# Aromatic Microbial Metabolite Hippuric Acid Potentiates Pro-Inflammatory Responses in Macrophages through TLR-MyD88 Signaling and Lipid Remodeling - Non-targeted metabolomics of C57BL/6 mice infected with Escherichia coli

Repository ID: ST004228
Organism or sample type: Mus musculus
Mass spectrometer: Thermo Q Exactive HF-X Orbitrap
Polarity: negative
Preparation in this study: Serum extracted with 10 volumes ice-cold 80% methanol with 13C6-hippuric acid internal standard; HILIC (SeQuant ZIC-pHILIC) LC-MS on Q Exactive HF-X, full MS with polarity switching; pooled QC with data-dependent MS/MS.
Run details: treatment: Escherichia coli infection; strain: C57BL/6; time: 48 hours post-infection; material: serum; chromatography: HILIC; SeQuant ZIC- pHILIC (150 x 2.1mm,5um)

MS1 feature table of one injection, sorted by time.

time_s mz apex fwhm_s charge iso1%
255 152.0023 1.8e6 24 - -
255 221.0125 6.9e5 6 - -
255 241.2175 5.6e5 119 1 18
255 319.2281 2.7e5 17 - -
255 225.1862 2.4e5 16 - -
257 277.2175 6.4e5 16 1 19
257 85.9997 3.9e5 27 - -
258 189.0577 3.5e6 16 1 9
258 188.0613 8.1e5 20 - -
258 115.0400 4.9e5 89 - -
258 103.0484 4.0e5 12 - -
258 695.4292 3.3e5 11 1 40
259 144.1111 2.9e5 31 - -
260 146.0459 2.6e5 20 - -
261 191.0198 2.2e6 19 - -
261 89.0211 6.9e5 8 - -
261 233.1548 3.1e5 45 - -
262 89.0312 1.1e6 8 - -
262 249.0076 6.3e5 17 1 14
262 187.0071 3.4e5 10 - -
262 172.1425 2.3e5 59 - -
262 129.0306 2.1e5 15 - -
263 91.0287 2.4e6 4 - -
263 115.0764 2.1e6 82 - -
263 71.0138 1.2e6 22 - -
263 89.0292 7.7e5 8 - -
263 169.0871 2.6e5 24 - -
263 236.0050 2.2e5 43 - -
264 218.1035 4.3e6 25 - -
264 87.0452 2.2e6 7 - -
264 157.1234 2.2e6 73 - -
264 76.9701 8.0e5 47 - -
264 72.9931 4.7e5 19 - -
264 818.5570 2.6e5 10 - -
264 140.9863 2.3e5 27 - -
264 135.0299 2.2e5 19 - -
266 75.0088 4.6e6 11 - -
266 74.0248 6.4e5 27 - -
266 235.0396 4.1e5 19 - -
266 187.0071 3.7e5 8 - -
266 154.0371 3.7e5 34 - -
266 238.0437 2.5e5 16 - -
268 138.0196 3.0e6 26 - -
268 181.0718 2.1e5 18 - -
269 524.2790 5.9e5 18 1 33
269 103.0315 3.4e5 18 - -
270 233.0839 1.8e6 21 - -
270 103.0437 2.1e5 34 - -
271 279.1258 9.1e5 13 - -
271 239.0402 8.6e5 21 - -
271 122.9757 5.4e5 63 - -
271 232.0876 4.4e5 21 - -
272 104.0434 4.5e6 17 - -
272 128.0353 2.8e6 4 - -
272 129.0193 2.7e6 38 - -
272 129.0557 4.7e5 57 - -
272 164.0578 3.3e5 16 - -
272 172.9914 3.2e5 10 - -
272 335.0794 2.6e5 16 - -
272 479.1524 2.3e5 17 - -
273 87.0452 2.3e6 13 1 5
275 311.1689 4.9e5 127 1 19
275 522.3572 2.9e5 15 - -
275 69.0346 2.7e5 18 - -
276 91.0286 1.9e6 13 - -
276 628.3267 3.4e5 24 - -
276 103.0480 3.0e5 10 - -
276 137.9866 2.8e5 43 - -
276 360.1053 2.4e5 16 - -
277 604.3268 3.4e5 33 1 41
277 481.2363 2.7e5 9 - -
279 143.1077 2.3e6 7 - -
279 306.0581 1.3e6 17 1 13
279 464.2786 3.2e5 15 - -
280 191.0198 3.8e6 19 - -
280 580.3267 1.9e6 17 1 30
280 237.0916 1.6e6 35 1 9
280 433.2364 1.3e6 15 1 22
280 582.3429 6.3e5 19 - -
280 387.1220 5.7e5 13 1 26
280 410.2398 5.1e5 19 - -
280 585.3615 5.1e5 13 - -
280 279.0391 4.8e5 18 - -
280 213.1861 2.3e5 49 - -
280 460.2601 2.3e5 6 - -
280 457.2366 2.2e5 20 - -
281 454.1507 5.7e5 22 1 21
281 459.2525 4.2e5 11 - -
281 265.0444 3.1e5 24 - -
281 436.2555 2.9e5 17 - -
281 496.1219 2.7e5 13 - -
281 481.1614 2.1e5 20 - -
281 79.9573 2.1e5 8 - -
282 75.0088 4.3e6 19 - -
282 129.0193 3.1e6 7 - -
282 138.0196 2.8e6 9 - -
282 494.1219 2.6e5 16 - -
282 156.0666 2.1e5 25 - -
282 558.3323 2.1e5 12 - -
284 487.1324 4.1e5 15 - -
285 112.9856 3.0e6 13 - -
285 495.1182 1.1e6 16 - -
285 103.0421 7.5e5 21 - -
285 151.0400 4.2e5 47 - -
285 443.0756 3.6e5 20 - -
285 399.0795 3.4e5 17 - -
285 435.0898 2.8e5 11 - -
286 129.0193 2.9e6 9 - -
286 201.0577 2.7e6 22 - -
286 91.0220 2.4e6 7 - -
286 76.9701 9.3e5 16 - -
286 110.0247 5.6e5 22 - -
286 200.0566 2.1e5 24 - -
287 372.1051 2.5e6 21 1 15
287 152.0353 5.0e5 43 - -
288 112.0233 7.3e5 24 - -
288 289.0373 2.7e5 7 - -
288 103.0486 2.4e5 12 - -
290 245.0780 8.2e5 24 - -
290 134.0491 3.8e5 18 - -
290 425.0138 2.6e5 20 - -
291 191.0198 3.7e6 16 - -
291 155.0098 2.6e6 35 - -
291 79.9574 5.9e5 10 - -
291 89.2695 2.6e5 12 - -
293 124.9886 3.0e5 11 - -
294 116.9285 4.5e5 108 - -
294 125.9907 3.2e5 37 - -
295 89.0312 9.2e5 16 - -
295 76.9701 7.2e5 4 - -
295 371.0569 2.4e5 17 - -
296 91.0220 2.3e6 10 - -
296 84.0091 1.6e6 12 - -
296 341.0800 1.1e6 6 - -
296 217.0526 5.7e5 7 - -
296 172.9579 4.3e5 8 - -
296 115.0208 3.2e5 4 - -
297 112.9856 3.3e6 10 - -
297 129.0193 2.7e6 7 - -
297 193.0718 1.4e6 7 - -
297 106.9808 3.7e5 34 - -
297 89.0090 2.4e5 17 - -
298 164.0717 4.2e6 6 - -
298 89.0315 5.8e5 6 - -
298 110.0359 3.0e5 20 - -
298 121.0255 2.4e5 20 - -
299 76.9701 8.4e5 11 - -
300 138.0197 2.3e6 10 - -
301 135.0663 2.2e6 6 - -
303 299.0080 2.4e5 21 - -
304 191.0198 3.1e6 15 - -
304 143.1077 2.8e6 61 - -
304 91.0220 2.3e6 8 - -
305 89.0312 6.5e5 6 - -
306 112.9856 3.0e6 7 - -
306 135.0663 2.3e6 10 - -
306 174.0989 1.9e6 6 - -
306 184.0711 8.7e5 16 - -
306 341.0801 3.8e5 6 - -
307 126.0608 2.2e5 16 - -
308 193.0718 2.3e6 21 1 8
308 157.1234 1.9e6 6 - -
308 121.0295 1.9e6 100 - -
308 196.0252 4.0e5 118 - -
309 276.0161 2.3e5 30 - -
310 165.0750 3.1e6 8 - -
310 154.0874 5.9e5 128 - -
310 339.1233 3.5e5 53 - -
312 124.9941 2.4e5 24 - -
312 144.0666 2.2e5 17 - -
313 115.0764 1.9e6 6 - -
313 76.9701 9.3e5 17 - -
313 129.0921 8.6e5 202 - -
313 249.0076 5.1e5 24 - -
313 173.0955 3.1e5 7 - -
313 164.0671 3.0e5 20 - -
313 150.0173 2.5e5 51 - -
313 128.0329 2.3e5 28 - -
314 101.0608 1.7e6 11 - -
314 119.0349 1.5e6 7 - -
314 336.0796 4.4e5 37 - -
315 146.0459 2.2e6 11 - -
315 128.0381 2.4e5 19 - -
317 87.0452 2.1e6 7 - -
318 84.0091 1.5e6 12 - -
318 163.1129 1.1e6 158 1 13
319 237.1246 3.6e6 165 1 13
319 112.9856 3.0e6 12 - -
319 147.0451 1.6e6 10 1 9
319 246.0668 1.5e6 4 - -
319 172.9579 1.4e6 4 - -
319 173.0263 1.3e6 4 - -
319 217.0526 1.3e6 7 - -
319 239.1403 7.4e5 164 - -
319 135.9709 5.0e5 101 - -
319 85.9997 4.1e5 106 - -
319 277.0738 4.1e5 4 - -
319 233.0839 3.2e5 8 - -
319 126.0196 2.9e5 46 - -
319 349.0587 2.7e5 4 - -
